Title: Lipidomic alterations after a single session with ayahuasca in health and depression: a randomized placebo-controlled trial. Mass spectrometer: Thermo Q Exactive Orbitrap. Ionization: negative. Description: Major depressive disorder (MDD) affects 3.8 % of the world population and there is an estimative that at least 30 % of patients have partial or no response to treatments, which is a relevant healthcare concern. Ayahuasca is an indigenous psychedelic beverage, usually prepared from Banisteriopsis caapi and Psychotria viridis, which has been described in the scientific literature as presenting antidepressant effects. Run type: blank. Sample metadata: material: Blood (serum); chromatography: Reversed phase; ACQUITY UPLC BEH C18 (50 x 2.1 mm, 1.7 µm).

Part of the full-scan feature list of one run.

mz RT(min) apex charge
172.106 4.88 7.4e4 -
301.166 4.88 7.0e4 -
122.025 4.88 6.5e4 -
453.289 4.88 6.2e4 -
239.095 4.88 6.1e4 -
227.093 4.88 5.6e4 -
407.266 4.89 6.6e4 -
357.192 4.91 8.3e4 -
494.828 4.91 8.3e4 -
235.921 4.91 5.4e4 -
225.150 4.92 7.4e4 -
127.076 4.92 6.8e4 -
141.012 4.93 2.5e5 -
356.977 4.93 6.5e4 -
314.874 4.93 5.4e4 -
216.989 4.94 1.2e5 -
378.985 4.94 7.6e4 -
171.066 4.94 6.8e4 -
139.023 4.94 6.3e4 -
216.916 4.96 1.2e5 -
547.311 4.96 9.1e4 -
217.020 4.97 6.4e4 -
197.082 4.97 6.1e4 -
444.863 4.97 5.9e4 -
334.993 4.97 5.2e4 -
303.145 4.97 5.1e4 -
217.088 4.98 1.3e5 -
316.925 4.98 7.3e4 -
189.007 4.98 6.3e4 -
403.233 4.98 6.1e4 -
512.838 4.99 9.2e4 -
379.252 5.01 6.1e4 -
223.028 5.01 6.1e4 -
333.155 5.02 8.3e4 -
327.181 5.02 8.2e4 -
343.176 5.02 5.9e4 -
345.156 5.04 6.9e4 -
189.980 5.04 5.2e4 -
141.011 5.06 2.7e5 -
286.951 5.06 7.5e4 -
418.968 5.06 7.0e4 -
375.166 5.06 6.5e4 -
624.236 5.07 9.1e4 -
146.918 5.07 6.5e4 -
261.134 5.07 5.3e4 -
378.058 5.07 5.2e4 -
216.989 5.08 1.2e5 -
255.124 5.08 7.4e4 -
301.166 5.08 7.0e4 -
153.092 5.08 6.1e4 -
283.192 5.08 5.8e4 -
287.045 5.08 5.6e4 -
140.972 5.09 1.3e5 -
508.813 5.09 8.7e4 -
222.976 5.09 5.7e4 -
254.907 5.09 5.6e4 -
343.037 5.09 5.2e4 -
389.182 5.11 7.0e4 -
257.103 5.11 6.5e4 -
197.118 5.11 6.1e4 -
256.958 5.12 6.3e4 -
534.821 5.12 5.9e4 -
145.087 5.13 8.2e4 -
444.864 5.13 5.1e4 -
403.197 5.14 7.7e4 -
127.077 5.14 6.1e4 -
213.077 5.14 6.0e4 -
415.197 5.14 5.8e4 -
146.960 5.15 1.2e5 -
285.135 5.15 6.3e4 -
412.874 5.15 5.8e4 -
229.108 5.15 5.4e4 -
217.086 5.18 1.0e5 -
315.181 5.18 5.9e4 -
141.062 5.19 1.3e5 -
139.023 5.19 6.9e4 -
313.130 5.19 6.4e4 -
139.077 5.19 6.0e4 -
290.169 5.19 5.4e4 -
389.219 5.19 5.3e4 -
149.009 5.19 5.2e4 -
157.051 5.20 8.4e4 -
163.076 5.20 6.2e4 -
816.577 5.22 2.7e5 -
141.012 5.22 2.4e5 -
125.900 5.22 1.2e5 -
351.221 5.22 1.1e5 -
298.247 5.22 7.4e4 -
178.124 5.22 6.5e4 -
695.312 5.23 2.4e5 -
267.233 5.23 1.2e5 -
541.323 5.23 1.2e5 -
216.989 5.23 1.1e5 -
470.261 5.23 9.1e4 -
183.005 5.23 8.1e4 -
294.179 5.23 8.1e4 -
483.263 5.23 7.8e4 -
418.326 5.23 7.5e4 -
391.316 5.23 7.4e4 -
211.931 5.23 7.3e4 -
591.281 5.23 6.5e4 -
293.945 5.23 6.4e4 -
157.036 5.23 6.2e4 -
188.972 5.23 6.2e4 -
283.192 5.24 6.9e4 -
291.008 5.24 6.3e4 -
243.160 5.25 8.2e4 -
257.103 5.25 7.9e4 -
127.997 5.25 7.5e4 -
494.828 5.25 6.9e4 -
226.145 5.25 6.1e4 -
347.878 5.25 5.5e4 -
127.076 5.27 7.0e4 -
279.918 5.28 1.3e5 -
194.928 5.28 9.3e4 -
149.061 5.28 8.5e4 -
316.925 5.28 7.5e4 -
550.840 5.28 7.2e4 -
369.301 5.28 7.0e4 -
206.980 5.28 7.0e4 -
225.150 5.28 6.7e4 -
375.202 5.28 5.7e4 -
387.203 5.29 7.3e4 -
359.208 5.29 6.2e4 -
343.176 5.29 5.5e4 -
391.306 5.30 7.3e4 -
418.913 5.30 6.9e4 -
597.218 5.30 5.9e4 -
131.035 5.30 5.8e4 -
189.980 5.30 5.4e4 -
216.918 5.32 1.4e5 -
257.240 5.32 8.9e4 -
136.017 5.32 8.0e4 -
189.007 5.32 6.3e4 -
216.985 5.32 5.8e4 -
406.936 5.32 5.7e4 -
128.005 5.32 5.6e4 -
146.972 5.33 1.2e5 -
129.019 5.33 8.3e4 -
313.239 5.33 6.2e4 -
141.012 5.34 2.3e5 -
361.187 5.34 6.7e4 -
285.271 5.34 6.6e4 -
213.077 5.34 5.7e4 -
375.293 5.35 8.8e4 -
329.161 5.35 8.5e4 -
371.208 5.35 5.6e4 -
169.017 5.36 9.4e4 -
431.229 5.36 9.3e4 -
412.950 5.36 8.4e4 -
285.207 5.36 8.2e4 -
654.808 5.36 5.3e4 -
453.289 5.38 1.1e5 -
184.098 5.38 8.3e4 -
591.280 5.38 7.1e4 -
407.265 5.38 6.9e4 -
389.182 5.38 6.5e4 -
223.798 5.39 7.0e4 -
300.263 5.39 6.8e4 -
171.066 5.39 6.7e4 -
356.977 5.40 8.3e4 -
213.016 5.40 6.2e4 -
334.993 5.40 6.0e4 -
217.087 5.41 1.3e5 -
216.921 5.41 9.1e4 -
127.077 5.41 7.1e4 -
508.813 5.41 7.0e4 -
283.155 5.41 6.0e4 -
245.103 5.41 5.7e4 -
352.949 5.43 8.5e4 -
251.148 5.43 7.5e4 -
301.129 5.43 6.8e4 -
139.077 5.43 5.7e4 -
568.948 5.43 5.4e4 -
229.144 5.44 7.3e4 -
173.046 5.44 6.5e4 -
217.020 5.44 6.2e4 -
347.171 5.44 6.0e4 -
406.936 5.44 5.9e4 -
223.028 5.44 5.7e4 -
141.011 5.45 2.7e5 -
327.254 5.45 7.9e4 -
259.119 5.45 6.2e4 -
443.243 5.45 5.2e4 -
189.007 5.46 9.0e4 -
428.915 5.46 7.1e4 -
298.157 5.46 6.9e4 -
479.323 5.46 6.7e4 -
153.092 5.46 6.3e4 -
211.931 5.46 5.9e4 -
248.080 5.47 1.1e5 -
125.900 5.47 9.7e4 -
249.150 5.47 7.6e4 -
301.078 5.47 7.3e4 -
169.123 5.47 6.0e4 -
229.108 5.47 5.2e4 -
390.295 5.49 8.6e4 -
116.080 5.49 7.1e4 -
496.890 5.49 7.0e4 -
172.106 5.49 6.8e4 -
214.189 5.49 6.4e4 -
231.087 5.49 6.4e4 -
317.197 5.49 6.0e4 -
225.114 5.49 5.1e4 -
283.192 5.50 5.6e4 -
194.940 5.51 6.8e4 -
227.093 5.51 6.5e4 -
197.963 5.52 1.7e5 -
136.863 5.52 9.9e4 -
345.156 5.52 8.4e4 -
240.945 5.52 7.4e4 -
483.263 5.52 7.1e4 -
313.129 5.52 6.1e4 -
165.041 5.54 8.6e4 -
259.155 5.54 7.7e4 -
512.838 5.54 7.4e4 -
139.007 5.54 6.9e4 -
517.004 5.54 6.5e4 -
591.280 5.54 5.7e4 -
320.998 5.54 5.2e4 -
241.145 5.55 8.8e4 -
572.805 5.55 8.4e4 -
136.017 5.55 7.1e4 -
217.020 5.55 6.6e4 -
157.994 5.56 7.7e4 -
142.910 5.56 7.5e4 -
435.861 5.56 5.9e4 -
448.997 5.56 5.9e4 -
318.037 5.57 9.3e4 -
113.061 5.57 9.1e4 -
372.866 5.57 8.6e4 -
299.150 5.57 8.5e4 -
369.301 5.57 7.9e4 -
223.798 5.57 7.9e4 -
541.323 5.57 7.8e4 -
461.240 5.57 6.7e4 -
469.310 5.57 5.3e4 -
381.338 5.59 9.2e4 -
423.384 5.59 7.8e4 -
508.813 5.59 5.7e4 -
474.854 5.60 1.1e5 -
219.999 5.60 1.0e5 -
111.020 5.60 7.3e4 -
424.856 5.60 6.7e4 -
282.252 5.61 1.1e5 -
192.139 5.61 8.0e4 -
234.929 5.61 6.8e4 -
403.197 5.61 5.9e4 -
217.090 5.62 1.2e5 -
113.024 5.62 9.7e4 -
415.234 5.62 7.7e4 -
149.061 5.63 8.5e4 -
123.056 5.63 8.0e4 -
257.176 5.63 6.4e4 -
229.108 5.63 6.1e4 -
654.808 5.63 6.0e4 -
188.972 5.65 5.8e4 -
211.931 5.66 8.9e4 -
169.017 5.66 8.8e4 -
431.228 5.66 7.7e4 -
259.155 5.66 7.3e4 -
286.951 5.66 6.7e4 -
253.145 5.67 7.9e4 -
343.037 5.67 7.6e4 -
479.323 5.67 5.8e4 -
155.108 5.68 8.9e4 -
230.028 5.68 8.3e4 -
257.240 5.68 7.9e4 -
406.936 5.68 7.9e4 -
189.980 5.68 6.3e4 -
169.123 5.68 6.2e4 -
568.947 5.68 6.0e4 -
146.961 5.70 8.4e4 -
457.998 5.71 8.1e4 -
517.003 5.71 6.9e4 -
347.171 5.71 5.3e4 -
225.150 5.72 7.7e4 -
283.192 5.72 7.4e4 -
550.840 5.72 7.2e4 -
209.067 5.72 5.7e4 -
128.005 5.72 5.5e4 -
345.192 5.72 5.2e4 -
413.221 5.73 7.6e4 -
189.007 5.73 7.5e4 -
359.208 5.73 6.8e4 -
298.156 5.73 6.6e4 -
141.012 5.75 2.4e5 -
206.980 5.75 9.0e4 -
541.323 5.75 8.0e4 -
619.300 5.75 7.6e4 -
291.008 5.75 7.4e4 -
213.077 5.75 7.4e4 -
341.197 5.75 7.3e4 -
221.800 5.75 6.2e4 -
197.118 5.75 6.1e4 -
445.243 5.75 5.4e4 -
175.098 5.76 7.5e4 -
371.171 5.76 6.6e4 -
169.936 5.76 5.9e4 -
361.187 5.76 5.3e4 -
178.045 5.76 5.3e4 -
217.020 5.77 6.8e4 -
298.247 5.77 6.2e4 -
125.900 5.78 9.6e4 -
140.974 5.78 8.0e4 -
255.961 5.78 6.8e4 -
249.150 5.78 6.3e4 -
194.940 5.78 6.3e4 -
217.108 5.79 9.5e4 -
483.263 5.79 9.4e4 -
378.058 5.79 6.9e4 -
319.034 5.81 7.8e4 -
219.999 5.82 7.5e4 -
494.828 5.82 6.9e4 -
185.028 5.82 5.1e4 -
141.012 5.83 2.3e5 -
337.236 5.83 1.2e5 -
435.861 5.83 6.5e4 -
261.134 5.83 6.0e4 -
389.182 5.83 5.6e4 -
556.857 5.83 5.6e4 -
223.028 5.84 5.7e4 -
844.607 5.86 7.8e4 -
259.119 5.86 6.2e4 -
139.077 5.86 5.1e4 -
141.061 5.87 1.3e5 -
347.878 5.87 8.8e4 -
285.271 5.87 8.3e4 -
356.977 5.87 7.7e4 -
227.092 5.87 7.2e4 -
316.925 5.87 6.7e4 -
157.051 5.88 1.0e5 -
117.056 5.88 7.9e4 -
171.066 5.88 7.8e4 -
225.113 5.88 7.2e4 -
183.033 5.88 6.0e4 -
375.294 5.89 8.6e4 -
541.323 5.89 7.3e4 -
178.124 5.89 7.2e4 -
127.077 5.89 7.2e4 -
543.229 5.89 7.0e4 -
226.145 5.89 6.8e4 -
492.246 5.89 6.5e4 -
225.149 5.89 6.0e4 -
406.936 5.89 5.8e4 -
467.286 5.91 1.9e5 -
140.972 5.91 1.3e5 -
146.961 5.91 1.0e5 -
347.171 5.91 6.7e4 -
412.951 5.92 1.1e5 -
245.103 5.92 7.8e4 -
216.985 5.92 7.7e4 -
412.874 5.92 7.4e4 -
141.011 5.93 2.6e5 -
224.023 5.93 9.5e4 -
315.181 5.93 7.3e4 -
524.983 5.93 5.6e4 -
461.240 5.93 5.2e4 -
301.166 5.94 7.1e4 -
494.827 5.94 6.8e4 -
149.009 5.94 6.2e4 -
550.840 5.94 6.1e4 -
358.951 5.94 6.1e4 -
147.970 5.94 5.2e4 -
255.961 5.95 8.8e4 -
301.129 5.95 6.9e4 -
139.023 5.95 6.8e4 -
305.161 5.95 6.3e4 -
197.020 5.95 6.2e4 -
223.028 5.95 6.0e4 -
146.960 5.97 1.2e5 -
216.916 5.97 1.1e5 -
344.999 5.97 8.5e4 -
136.017 5.97 7.1e4 -
253.145 5.97 6.9e4 -
291.008 5.97 5.8e4 -
142.975 5.97 5.2e4 -
217.090 5.99 1.0e5 -
285.207 5.99 7.1e4 -
125.900 6.00 1.3e5 -
361.012 6.00 9.5e4 -
189.007 6.00 7.2e4 -
217.020 6.00 7.2e4 -
387.203 6.00 6.5e4 -
303.145 6.00 5.8e4 -
412.874 6.00 5.8e4 -
216.989 6.02 1.3e5 -
173.045 6.02 7.6e4 -
301.078 6.02 6.8e4 -
157.036 6.02 6.6e4 -
472.917 6.02 6.5e4 -
375.202 6.02 5.5e4 -
146.972 6.03 1.2e5 -
137.025 6.03 1.1e5 -
453.290 6.03 9.6e4 -
361.187 6.03 6.4e4 -
255.124 6.04 1.0e5 -
271.228 6.04 9.4e4 -
259.155 6.04 8.1e4 -
508.813 6.04 6.1e4 -
